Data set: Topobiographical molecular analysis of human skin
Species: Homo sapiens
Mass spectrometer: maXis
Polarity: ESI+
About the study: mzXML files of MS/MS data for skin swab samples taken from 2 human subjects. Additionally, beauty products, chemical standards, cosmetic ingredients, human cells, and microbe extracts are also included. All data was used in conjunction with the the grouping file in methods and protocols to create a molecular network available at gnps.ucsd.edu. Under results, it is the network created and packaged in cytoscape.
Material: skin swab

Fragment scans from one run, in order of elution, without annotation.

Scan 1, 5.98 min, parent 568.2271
strong (>30%): 149.060 193.086 341.100
medium (5-30%): 102.071 105.033 150.063 194.092 235.099 342.106 565.304

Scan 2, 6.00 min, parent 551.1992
strong (>30%): 149.060
medium (5-30%): 105.033 150.062 185.123 193.086 194.087 232.918 341.102 527.494 549.498

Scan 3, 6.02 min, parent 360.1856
strong (>30%): 105.034 163.075
medium (5-30%): 164.079
weak (<5%): 106.037

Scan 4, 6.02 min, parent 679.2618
strong (>30%): 337.106 365.136
medium (5-30%): 93.071 316.235 335.217 337.209 338.109 364.850 366.134 565.363

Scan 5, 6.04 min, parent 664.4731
strong (>30%): 365.135
medium (5-30%): 133.088 163.076 366.135 367.137 477.946 548.794 647.436 648.438 649.428

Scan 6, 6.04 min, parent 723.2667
strong (>30%): 381.108
medium (5-30%): 365.121 382.116 383.109
weak (<5%): 147.113 332.671 342.141 379.303 604.199 721.475

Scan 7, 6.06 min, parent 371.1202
strong (>30%): 163.074
medium (5-30%): 105.034 106.036 151.109 177.092 179.002 253.016 293.040 337.183 349.156

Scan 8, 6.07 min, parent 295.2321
strong (>30%): 179.144 277.214
medium (5-30%): 121.103 135.114 151.113 161.133 163.148 221.155 278.221 279.234

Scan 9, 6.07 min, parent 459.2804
strong (>30%): 191.106
medium (5-30%): 105.034 118.085 135.080 163.071 173.097 309.204 310.047 323.162 414.068

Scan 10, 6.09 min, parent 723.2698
strong (>30%): 381.111 382.112
medium (5-30%): 365.131 383.111
weak (<5%): 195.068 228.200 380.163 386.122 540.697 673.323

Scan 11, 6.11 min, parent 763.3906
strong (>30%): 421.234
medium (5-30%): 365.138 422.236 423.233
weak (<5%): 146.981 321.146 366.139 423.088 435.091 437.081

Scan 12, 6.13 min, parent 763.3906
strong (>30%): 421.232
medium (5-30%): 175.095 321.147 365.136 422.235 423.097 437.084
weak (<5%): 354.980 366.138 418.082

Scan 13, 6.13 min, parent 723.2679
strong (>30%): 381.108 382.113
medium (5-30%): 186.115 219.096 323.207 365.142 383.113 453.315 457.269 661.451

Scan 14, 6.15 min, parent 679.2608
strong (>30%): 337.106 365.134 366.139
medium (5-30%): 141.111 223.134 227.201 344.222 363.905 600.386 677.421

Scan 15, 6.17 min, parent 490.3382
strong (>30%): 227.202 481.816 484.295
medium (5-30%): 99.045 228.204 243.153 473.358 482.320 485.296 490.332

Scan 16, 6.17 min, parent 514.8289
strong (>30%): 227.201 512.346 512.845 514.826
medium (5-30%): 228.207 496.327 503.835 505.332 506.305 507.323

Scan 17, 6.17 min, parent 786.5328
strong (>30%): 227.202 786.521
medium (5-30%): 228.202 415.155 769.497 770.504
weak (<5%): 133.083 400.179 487.323 578.266

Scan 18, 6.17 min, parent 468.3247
strong (>30%): 227.201 459.800 462.281 462.777
medium (5-30%): 133.082 426.146 451.292 460.295 463.283 468.322

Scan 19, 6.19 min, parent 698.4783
strong (>30%): 227.200 681.442 698.473
medium (5-30%): 107.087 129.052 228.204 243.122 399.178 682.446 683.448

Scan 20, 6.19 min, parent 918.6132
strong (>30%): 565.967 657.979 677.980 789.997
medium (5-30%): 319.935 321.929 433.943 545.958 790.993 918.602

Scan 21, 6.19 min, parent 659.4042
strong (>30%): 659.398
medium (5-30%): 181.126 206.145 227.199 227.893 273.099 365.135 377.197 579.466 638.466

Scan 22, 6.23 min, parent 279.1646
strong (>30%): 149.023
medium (5-30%): 107.084 121.029 150.025 165.105 201.188 205.084 223.097 245.225 275.153

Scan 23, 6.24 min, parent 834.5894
strong (>30%): 227.200 834.577
medium (5-30%): 95.087 129.070 228.203 255.235 337.206 357.129 805.866 831.521

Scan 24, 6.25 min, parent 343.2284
strong (>30%): 105.034 163.076 301.141 341.207 343.224
medium (5-30%): 164.083 240.233 265.248 302.145 341.263

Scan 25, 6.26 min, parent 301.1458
strong (>30%): 301.142
medium (5-30%): 233.073 239.127 245.077 275.155 299.056
weak (<5%): 119.119 183.171 257.137 299.112

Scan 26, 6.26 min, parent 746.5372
strong (>30%): 227.200
medium (5-30%): 142.936 228.205 255.234 263.125 284.264 309.191 475.247 617.269 729.495

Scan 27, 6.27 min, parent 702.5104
strong (>30%): 227.200 702.502
medium (5-30%): 228.205 251.820 255.230 359.271 421.221 422.230 685.471 686.471

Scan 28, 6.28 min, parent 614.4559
strong (>30%): 227.201 228.205 337.104 597.423 614.449
medium (5-30%): 274.946 338.111 443.205 598.429 599.429

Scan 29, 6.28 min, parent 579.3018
strong (>30%): 301.142
medium (5-30%): 109.102 217.109 255.236 261.150 302.145 387.166 576.379 577.326 577.381

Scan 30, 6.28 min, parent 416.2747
strong (>30%): 151.097 319.285 320.288
medium (5-30%): 133.086 141.114 257.255 336.308
weak (<5%): 124.990 252.123 330.157

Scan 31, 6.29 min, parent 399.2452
strong (>30%): 133.086 151.097 319.284
medium (5-30%): 127.150 166.096 231.062 319.156 320.285 321.285 397.282

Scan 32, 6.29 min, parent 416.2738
strong (>30%): 319.284
medium (5-30%): 151.098 320.289
weak (<5%): 133.086 257.249 321.293 336.310 349.157 414.258 414.309

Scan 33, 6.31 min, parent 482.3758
strong (>30%): 227.201
medium (5-30%): 133.085 141.116 177.111 228.131 228.202 243.152 359.274 465.340 466.343

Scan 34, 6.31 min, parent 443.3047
strong (>30%): 93.071 121.008 133.086 199.129 237.158 259.000 351.210 381.155 419.171 434.317

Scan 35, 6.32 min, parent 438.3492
strong (>30%): 227.200
medium (5-30%): 125.097 228.199 341.261 357.246 372.013 421.220 421.313 436.339 438.345

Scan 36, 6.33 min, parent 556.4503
strong (>30%): 173.155 231.194 255.228 539.416 540.407
medium (5-30%): 109.102 257.247 261.108 301.272 415.238

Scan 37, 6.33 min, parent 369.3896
strong (>30%): 139.074 151.019 234.161 275.147 277.132 324.326 326.336 345.215 350.298 351.156

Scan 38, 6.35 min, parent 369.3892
strong (>30%): 324.322
medium (5-30%): 91.057 135.119 149.985 168.028 195.140 227.120 286.235 325.332 367.384

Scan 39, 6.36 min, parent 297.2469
strong (>30%): 169.160 183.138 251.237
medium (5-30%): 141.128 151.150 170.161 184.140 209.153 252.238 279.229

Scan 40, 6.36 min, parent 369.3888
strong (>30%): 369.384
medium (5-30%): 324.325 325.335
weak (<5%): 95.081 147.080 173.005 252.189 310.233 324.380 365.135

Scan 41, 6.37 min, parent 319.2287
strong (>30%): 319.224
medium (5-30%): 189.114 191.098 191.148 224.244 289.172 299.111 299.201 311.902
weak (<5%): 317.204

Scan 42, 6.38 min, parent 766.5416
strong (>30%): 766.536
medium (5-30%): 145.136 177.169 255.229 257.815 381.227 386.292 685.384 749.500 763.483

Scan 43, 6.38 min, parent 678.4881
strong (>30%): 133.086 337.104 347.190 365.133 366.138 661.441 662.457
medium (5-30%): 338.110 369.168 385.230

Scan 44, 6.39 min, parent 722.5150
strong (>30%): 705.480 722.509
medium (5-30%): 133.087 175.099 214.803 218.100 365.135 379.150 699.905 718.430

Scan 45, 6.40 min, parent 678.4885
strong (>30%): 337.106 365.135 369.164 661.457 662.458
medium (5-30%): 200.138 330.966 349.205 379.159 659.438

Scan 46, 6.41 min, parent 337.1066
strong (>30%): 337.105
medium (5-30%): 95.081 133.063 142.020 199.146 220.024 279.168 279.238 319.323 335.182

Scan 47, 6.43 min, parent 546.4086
strong (>30%): 403.230 529.373 530.380
medium (5-30%): 121.064 133.086 177.113 291.229 292.238 329.212 485.360

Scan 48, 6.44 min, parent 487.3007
strong (>30%): 407.336
medium (5-30%): 133.084 177.112 195.118 227.207 239.151 301.271 329.211 408.341 485.298

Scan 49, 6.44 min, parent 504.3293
strong (>30%): 407.336
medium (5-30%): 209.116 239.150 359.205 408.339 409.338 424.361 425.365 485.347 486.348

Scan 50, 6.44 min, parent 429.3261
strong (>30%): 141.958 155.067 183.060 216.921 221.139 324.330 355.279 359.221 381.657 419.189

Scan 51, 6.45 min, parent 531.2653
strong (>30%): 531.259
medium (5-30%): 131.064 149.093 177.111 233.149 291.230 452.320 452.399 522.322 529.348

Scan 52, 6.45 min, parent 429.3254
strong (>30%): 133.085 163.081 195.110 209.150 221.129 255.074 324.332 358.244 359.233 372.992

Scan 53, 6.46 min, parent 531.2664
strong (>30%): 155.100 188.109 217.121 245.148 291.173 291.226 407.346 413.261 451.369 529.355

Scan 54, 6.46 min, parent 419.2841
strong (>30%): 105.036 163.074 318.189
medium (5-30%): 135.119 164.085 239.161 301.150 309.089 326.274 390.188

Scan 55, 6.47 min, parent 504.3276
strong (>30%): 133.086 407.336 408.340 424.367
medium (5-30%): 177.114 221.135 280.108 359.205 485.349 487.354

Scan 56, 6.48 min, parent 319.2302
strong (>30%): 120.967 181.164 199.199 247.238 283.255 299.135 304.246 317.329

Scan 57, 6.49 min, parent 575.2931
strong (>30%): 117.091 142.938 149.061 163.074 177.111 239.087 337.101 455.331 549.335 564.888

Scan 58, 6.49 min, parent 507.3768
strong (>30%): 429.319 498.857 499.357
medium (5-30%): 133.088 177.113 333.188 430.319 501.332 501.836 505.863

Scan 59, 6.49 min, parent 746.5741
strong (>30%): 337.107 474.350 483.370 484.373 547.344 729.538
medium (5-30%): 149.095 177.117 266.156 743.454

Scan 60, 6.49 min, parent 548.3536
strong (>30%): 451.363 468.390
medium (5-30%): 177.112 283.176 452.364 469.391 473.341 529.374 542.893 546.392

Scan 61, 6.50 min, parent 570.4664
strong (>30%): 489.318 553.431 570.459
medium (5-30%): 189.043 207.054 245.132 251.079 261.178 331.220 375.241

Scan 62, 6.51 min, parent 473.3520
strong (>30%): 123.119 133.087 177.114 221.137 232.124 243.160 323.236 362.226 443.275 464.308

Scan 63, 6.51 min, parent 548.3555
strong (>30%): 451.362 468.390 469.393
medium (5-30%): 133.088 283.175 452.368 470.396 473.347 529.373 546.391

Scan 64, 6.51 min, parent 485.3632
strong (>30%): 133.086 476.844 477.344 479.323 482.403 483.418
medium (5-30%): 276.155 392.747 393.249 483.855

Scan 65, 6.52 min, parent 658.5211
strong (>30%): 641.485
medium (5-30%): 103.042 111.077 133.083 221.137 237.146 296.921 561.397 642.494 656.492

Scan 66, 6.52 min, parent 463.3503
strong (>30%): 454.830 455.330 457.307
medium (5-30%): 177.114 301.274 362.220 370.737 455.827 457.810 461.839

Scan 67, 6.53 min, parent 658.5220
strong (>30%): 221.140 459.281 641.481 642.483
medium (5-30%): 133.085 177.117 199.115 561.388 639.446 656.494

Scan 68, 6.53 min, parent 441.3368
strong (>30%): 432.815 433.319 435.295
medium (5-30%): 133.086 340.209 351.206 421.346 433.821 435.789 439.380

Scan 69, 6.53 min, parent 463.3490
strong (>30%): 454.827 455.328 461.834 463.344
medium (5-30%): 133.084 362.223 410.803 455.829 457.305 457.802

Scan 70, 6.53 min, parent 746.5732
strong (>30%): 746.562
medium (5-30%): 133.086 315.282 729.537
weak (<5%): 167.071 219.114 283.252 310.166 316.295 744.534

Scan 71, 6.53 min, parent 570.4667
strong (>30%): 553.429 554.431
medium (5-30%): 133.083 177.114 221.139 315.292 371.230 372.234 534.708 551.398

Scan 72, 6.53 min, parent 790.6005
strong (>30%): 790.590
medium (5-30%): 133.086 309.199 560.147 591.338 773.559
weak (<5%): 132.110 221.141 249.164 251.091

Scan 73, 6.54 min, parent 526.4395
strong (>30%): 327.200 509.405
medium (5-30%): 133.083 177.111 221.136 309.187 315.293 496.797 510.400 516.843

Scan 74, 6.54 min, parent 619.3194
strong (>30%): 142.936 499.360 500.367 616.489
medium (5-30%): 195.057 221.141 239.088 309.132 539.351 599.465

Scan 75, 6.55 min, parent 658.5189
strong (>30%): 658.511
medium (5-30%): 133.086 251.082 309.192 365.136 543.385 561.400 562.398 641.483 642.485

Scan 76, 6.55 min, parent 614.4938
strong (>30%): 415.255 597.457 598.459
medium (5-30%): 207.057 221.135 233.068 251.082 499.368 533.353 612.364

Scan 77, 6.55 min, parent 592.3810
strong (>30%): 495.389 512.414 513.417
medium (5-30%): 177.110 301.276 309.188 496.397 497.405 514.422 517.370

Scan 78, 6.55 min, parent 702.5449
strong (>30%): 605.433 685.508 686.506
medium (5-30%): 163.073 199.132 265.167 365.139 397.249 619.311 687.512

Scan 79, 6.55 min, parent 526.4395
strong (>30%): 327.200 509.403 526.432
medium (5-30%): 132.110 133.088 177.113 272.265 315.290 510.407 511.414

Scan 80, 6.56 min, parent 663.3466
strong (>30%): 543.388 544.388
medium (5-30%): 142.940 183.211 195.062 239.088 309.128 365.139 659.511 660.510

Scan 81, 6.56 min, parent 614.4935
strong (>30%): 177.112 597.458 598.465
medium (5-30%): 173.158 189.043 221.138 271.264 315.287 415.257 539.409

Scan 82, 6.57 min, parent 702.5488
strong (>30%): 605.424 606.423 685.509 686.517
medium (5-30%): 133.091 157.122 315.285 365.147 503.312 587.420

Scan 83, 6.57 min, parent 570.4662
strong (>30%): 371.225 553.431 554.435
medium (5-30%): 133.089 177.111 221.138 283.176 315.290 372.229 568.436

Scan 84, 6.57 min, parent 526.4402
strong (>30%): 177.111 327.199 509.404 510.403
medium (5-30%): 133.085 221.139 227.234 271.264 328.203 465.393

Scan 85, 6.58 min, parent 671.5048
strong (>30%): 133.085 177.113 221.136 257.245 265.164 301.273 309.192
medium (5-30%): 213.218 258.248 503.304

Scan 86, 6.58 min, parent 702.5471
strong (>30%): 605.423 606.429
medium (5-30%): 133.085 177.109 207.052 375.245 587.412 607.433 685.503 686.518

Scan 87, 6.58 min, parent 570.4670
strong (>30%): 553.431 554.435
medium (5-30%): 133.087 177.111 221.138 309.196 327.202 371.227 372.235 555.437

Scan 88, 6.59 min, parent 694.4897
strong (>30%): 600.469 691.519
medium (5-30%): 124.083 135.102 215.169 266.152 365.141 601.466 674.508 680.443

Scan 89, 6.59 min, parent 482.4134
strong (>30%): 283.176 465.378 466.379
medium (5-30%): 113.133 133.087 177.111 221.138 316.289 384.242 467.384

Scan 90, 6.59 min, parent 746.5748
strong (>30%): 649.448 746.564
medium (5-30%): 177.115 631.445 650.455 729.532 730.544
weak (<5%): 299.944 547.339 651.454

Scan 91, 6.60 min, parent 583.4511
strong (>30%): 133.087 177.111 213.220 257.247 415.257
medium (5-30%): 169.196 175.097 221.140 301.272 309.185

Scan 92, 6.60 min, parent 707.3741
strong (>30%): 365.133 587.411 588.411 627.466
medium (5-30%): 221.078 239.089 589.419 605.420 703.539 704.551

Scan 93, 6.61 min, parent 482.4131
strong (>30%): 283.176 465.378 466.379
medium (5-30%): 117.091 177.110 221.138 284.182 384.740 393.257 467.380

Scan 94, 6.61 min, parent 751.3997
strong (>30%): 631.441 632.442 748.573
medium (5-30%): 283.109 650.456 651.457 671.485 730.549 747.563 749.571

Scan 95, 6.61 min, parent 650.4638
strong (>30%): 121.061 155.095 267.090 276.917 293.110 337.103 338.101 365.134 640.849 648.475

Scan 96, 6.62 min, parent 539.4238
strong (>30%): 133.086 177.113 257.249 371.229
medium (5-30%): 169.195 213.220 221.138 283.173 301.274 527.875

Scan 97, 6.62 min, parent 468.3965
strong (>30%): 451.363
medium (5-30%): 133.086 177.112 221.138 257.247 265.165 283.174 301.275 362.221 452.364

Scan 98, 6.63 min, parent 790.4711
strong (>30%): 693.476 694.481
medium (5-30%): 675.461 689.520 690.519 695.485 773.561 774.559
weak (<5%): 265.166 696.478

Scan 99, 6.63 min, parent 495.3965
strong (>30%): 495.389
medium (5-30%): 133.085 177.114 221.135 327.203 406.254 483.846 486.834 492.363 492.868

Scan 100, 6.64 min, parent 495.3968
strong (>30%): 133.086 177.112 221.139 257.245
medium (5-30%): 183.208 213.223 265.162 301.271 327.200 451.358

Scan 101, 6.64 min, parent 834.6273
strong (>30%): 737.502 738.503
medium (5-30%): 353.215 719.483 734.544 739.509 740.515 817.584 818.598 819.575

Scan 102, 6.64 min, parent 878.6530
strong (>30%): 781.528 878.642
medium (5-30%): 782.527 861.616
weak (<5%): 283.255 413.196 763.496 795.571 797.484 862.589

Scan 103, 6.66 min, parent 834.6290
strong (>30%): 737.505 738.509 817.594
medium (5-30%): 111.119 133.083 168.100 271.261 295.699 342.314 564.550

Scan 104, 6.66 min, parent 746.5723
strong (>30%): 309.191 649.441 729.536
medium (5-30%): 177.113 265.162 271.264 459.277 490.256 686.519 731.536

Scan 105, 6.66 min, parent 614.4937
strong (>30%): 265.163 597.459 598.464
medium (5-30%): 133.085 173.153 177.112 221.134 283.259 309.192 415.254

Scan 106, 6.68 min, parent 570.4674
strong (>30%): 553.431
medium (5-30%): 133.086 177.112 221.135 227.235 315.295 327.204 371.226 554.433 555.435

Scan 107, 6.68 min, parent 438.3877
strong (>30%): 239.149 421.352 422.350
medium (5-30%): 133.087 177.116 232.127 271.256 275.183 323.232 340.202

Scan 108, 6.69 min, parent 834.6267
strong (>30%): 834.614
medium (5-30%): 271.259 817.586
weak (<5%): 283.247 331.234 393.067 444.037 460.266 501.243 831.745

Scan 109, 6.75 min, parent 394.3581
strong (>30%): 195.122 377.325
medium (5-30%): 127.150 133.084 177.112 189.168 195.151 243.920 333.267 379.350

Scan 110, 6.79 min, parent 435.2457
strong (>30%): 239.149 355.282 421.352
medium (5-30%): 133.086 177.113 195.125 240.156 255.230 356.284 422.362

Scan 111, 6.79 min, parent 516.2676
strong (>30%): 105.033 177.092
medium (5-30%): 123.044 133.088 155.097 178.094 279.208 377.194 513.350 514.356

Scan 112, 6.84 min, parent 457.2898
strong (>30%): 195.124 377.325
medium (5-30%): 133.086 177.112 207.136 341.185 378.327 379.328 395.176 413.185

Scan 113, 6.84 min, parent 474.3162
strong (>30%): 377.324
medium (5-30%): 155.075 195.124 210.117 226.069 378.330 379.331 384.291 394.347 471.294

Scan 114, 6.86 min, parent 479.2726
strong (>30%): 283.173 399.307 465.376
medium (5-30%): 133.087 183.210 400.307 401.313 417.240 431.163 466.380

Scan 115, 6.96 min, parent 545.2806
strong (>30%): 545.274
medium (5-30%): 177.096 315.296 317.191 325.269 329.199 377.328 441.317 465.380 481.862

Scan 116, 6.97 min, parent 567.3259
strong (>30%): 487.361
medium (5-30%): 488.363 489.367 553.430
weak (<5%): 206.088 371.221 465.380 482.400 546.359 565.375

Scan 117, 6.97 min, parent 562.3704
strong (>30%): 465.375 482.404
medium (5-30%): 133.083 190.099 300.178 466.379 483.405 484.523 487.370 559.381

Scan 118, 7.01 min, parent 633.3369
strong (>30%): 133.086 221.137 243.141 330.242 337.103 367.231 513.376 622.931 623.444 631.453
